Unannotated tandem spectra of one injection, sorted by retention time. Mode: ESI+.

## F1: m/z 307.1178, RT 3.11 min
MZ;norm. int.
173.096;1000
215.106;988
243.102;948
201.090;923
261.117;874
289.115;841
159.081;704
218.175;679
143.085;640
131.086;639
187.076;581
145.101;576
187.112;559
189.092;557
171.117;523
157.102;522
159.117;520
161.096;506
147.081;498
119.086;486
175.076;485
247.103;478

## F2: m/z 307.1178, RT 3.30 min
MZ;norm. int.
140.071;1000
243.102;987
173.096;984
201.091;976
215.106;970
289.112;871
261.115;857
145.101;794
159.080;741
187.111;726
187.075;716
119.086;596
143.086;562
124.076;541
175.075;539
159.117;516
69.034;500
157.101;478
219.102;461
147.080;457
197.096;440
131.085;423

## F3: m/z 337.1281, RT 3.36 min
MZ;norm. int.
337.132;1000
319.123;607
273.113;553
245.116;536
291.127;529
203.106;492
227.107;469
185.097;449
173.096;433
199.111;389
231.101;388
159.081;386
189.090;379
157.101;361
255.101;344
159.117;341
187.074;334
145.101;331
259.097;324
301.110;323
147.081;318
217.123;315

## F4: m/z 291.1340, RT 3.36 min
MZ;norm. int.
124.076;1000
245.129;954
291.133;562
168.066;92
246.113;86
247.145;84
185.097;81
157.102;78
136.075;73
173.097;65
203.106;65
175.112;64
199.111;64
122.061;63
273.120;63
219.243;62
159.081;60
229.137;59
161.096;57
230.101;56
143.085;56
227.106;56

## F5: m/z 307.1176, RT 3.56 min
MZ;norm. int.
261.115;1000
173.096;952
215.106;918
201.091;786
145.101;785
243.102;762
187.112;746
159.081;604
289.112;575
161.096;460
233.115;452
131.086;434
157.102;434
143.085;432
159.117;414
119.086;407
171.117;402
219.102;386
145.065;386
140.070;377
175.075;373
229.086;370

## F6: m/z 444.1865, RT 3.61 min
MZ;norm. int.
74.097;1000
57.071;112
345.134;33
105.071;29
69.034;25
317.140;25
363.148;25
299.128;23
317.101;22
187.112;22
349.129;22
217.087;20

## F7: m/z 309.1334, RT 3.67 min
MZ;norm. int.
189.091;1000
291.127;912
217.085;847
217.121;820
145.101;816
175.112;797
173.096;793
203.107;786
245.117;782
161.096;781
131.086;749
147.080;739
157.101;729
119.086;705
263.131;662
175.076;654
236.114;623
107.086;613
245.081;607
124.076;592
133.101;592
185.096;592

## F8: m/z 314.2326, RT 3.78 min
MZ;norm. int.
314.230;1000
74.097;305
156.102;173
236.201;144
254.212;123
296.222;69
98.097;59
96.081;50
138.091;49
205.122;44
218.869;42
303.321;41
159.117;41
107.086;39
233.117;39
175.075;39
109.065;39
125.096;37
57.071;34
297.133;32
109.101;31
296.144;30

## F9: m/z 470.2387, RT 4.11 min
MZ;norm. int.
74.097;1000
57.071;103
218.255;101
343.155;29
389.161;25
303.327;21
91.055;20

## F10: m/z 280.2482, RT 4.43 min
MZ;norm. int.
74.097;1000
234.114;170
57.071;95
190.123;93
262.108;85
189.113;80
188.106;45
216.104;36
262.142;36
206.118;35
124.076;35
244.096;35
178.086;33
220.099;33
83.050;31
234.150;31
192.103;29
149.096;26
191.108;26
119.086;25
192.138;23
69.071;23

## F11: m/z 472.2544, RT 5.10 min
MZ;norm. int.
74.097;1000
57.071;115
218.112;105
109.065;20

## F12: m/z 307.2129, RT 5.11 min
MZ;norm. int.
307.211;1000
215.107;202
201.127;195
173.096;189
243.137;181
261.149;180
289.145;176
187.112;176
145.101;172
159.081;155
157.101;153
161.096;151
171.117;151
154.111;148
159.117;148
119.086;148
173.133;144
243.100;142
201.090;134
133.101;133
215.142;124
229.122;117

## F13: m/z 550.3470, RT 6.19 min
MZ;norm. int.
363.225;1000
550.347;1000
74.097;784
57.071;92
218.065;91
218.038;52
193.131;34
210.110;28
303.326;26
198.183;23
335.127;23
381.226;23
71.098;22
174.216;22

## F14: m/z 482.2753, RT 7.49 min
MZ;norm. int.
74.097;1000
217.929;135
57.071;120
303.321;25

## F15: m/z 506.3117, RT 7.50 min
MZ;norm. int.
74.097;1000
57.071;110
303.332;30
65.978;21

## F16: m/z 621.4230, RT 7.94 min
MZ;norm. int.
74.097;1000
183.162;439
185.160;106
303.341;57
147.186;56
57.071;52
145.103;40
600.186;37
408.371;32
138.156;32
137.874;31
71.970;30
242.038;29
98.947;28
113.072;27

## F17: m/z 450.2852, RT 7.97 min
MZ;norm. int.
74.097;1000
57.071;106
303.311;31
266.892;24
303.346;23
286.837;21
158.129;21
339.266;21

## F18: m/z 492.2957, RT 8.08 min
MZ;norm. int.
74.097;1000
218.013;135
57.071;104
195.138;29
319.155;21
303.318;20

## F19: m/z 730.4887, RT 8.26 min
MZ;norm. int.
74.097;1000
183.162;792
185.159;140
147.186;125
303.330;38
221.108;35
655.331;32
459.246;32
614.250;30

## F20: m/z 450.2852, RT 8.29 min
MZ;norm. int.
74.097;1000
57.071;109
303.342;30
213.799;25

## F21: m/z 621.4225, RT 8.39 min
MZ;norm. int.
74.097;1000
183.162;455
621.415;127
217.836;120
147.185;92
185.159;85
217.809;68
303.341;44
57.071;36
292.158;34
318.315;33
308.913;31
458.945;30
403.254;28
178.935;27

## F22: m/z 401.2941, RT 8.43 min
MZ;norm. int.
74.097;1000
183.162;132
133.101;35
81.070;27
281.150;27
119.085;27

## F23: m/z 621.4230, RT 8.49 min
MZ;norm. int.
74.097;1000
183.162;428
185.160;121
147.186;90
223.047;59
157.102;27
78.096;24

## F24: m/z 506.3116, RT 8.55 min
MZ;norm. int.
74.097;1000
57.071;115
218.265;53
303.344;36
212.949;29
148.997;29
303.312;27
150.004;27
292.914;26
90.049;26

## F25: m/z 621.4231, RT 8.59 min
MZ;norm. int.
74.097;1000
183.162;380
218.150;192
185.159;95
147.185;64
303.331;50
109.944;28
97.036;27

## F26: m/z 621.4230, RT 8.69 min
MZ;norm. int.
74.097;1000
183.163;503
185.159;114
147.186;67
303.329;56
75.101;53
63.964;37
196.880;30

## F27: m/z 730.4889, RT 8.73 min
MZ;norm. int.
74.097;1000
183.162;905
218.008;173
147.186;150
185.159;138
218.034;129
57.070;44
113.973;41

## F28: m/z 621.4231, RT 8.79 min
MZ;norm. int.
74.097;1000
183.162;343
185.159;130
147.186;94
57.070;41
303.334;35
348.174;32
107.084;30
310.274;29
155.055;28

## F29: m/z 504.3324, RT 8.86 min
MZ;norm. int.
74.097;1000
57.071;105
171.118;39
470.685;37

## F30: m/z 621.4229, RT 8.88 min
MZ;norm. int.
74.097;1000
183.162;448
218.026;217
185.159;120
147.186;87
303.342;48
57.070;42
481.736;37
372.404;34
158.808;31

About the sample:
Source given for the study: environmental samples
Acquired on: Q Exactive
Time: start (T0)
Method: LC-MS/MS positive mode, Q Exactive
Depth: 125m
Setting: shipboard incubation experiment
Material: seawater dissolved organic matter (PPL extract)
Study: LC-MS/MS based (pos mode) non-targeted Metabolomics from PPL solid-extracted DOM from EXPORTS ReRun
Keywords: dom, EXPORTS, Marine Metabolomics
MassIVE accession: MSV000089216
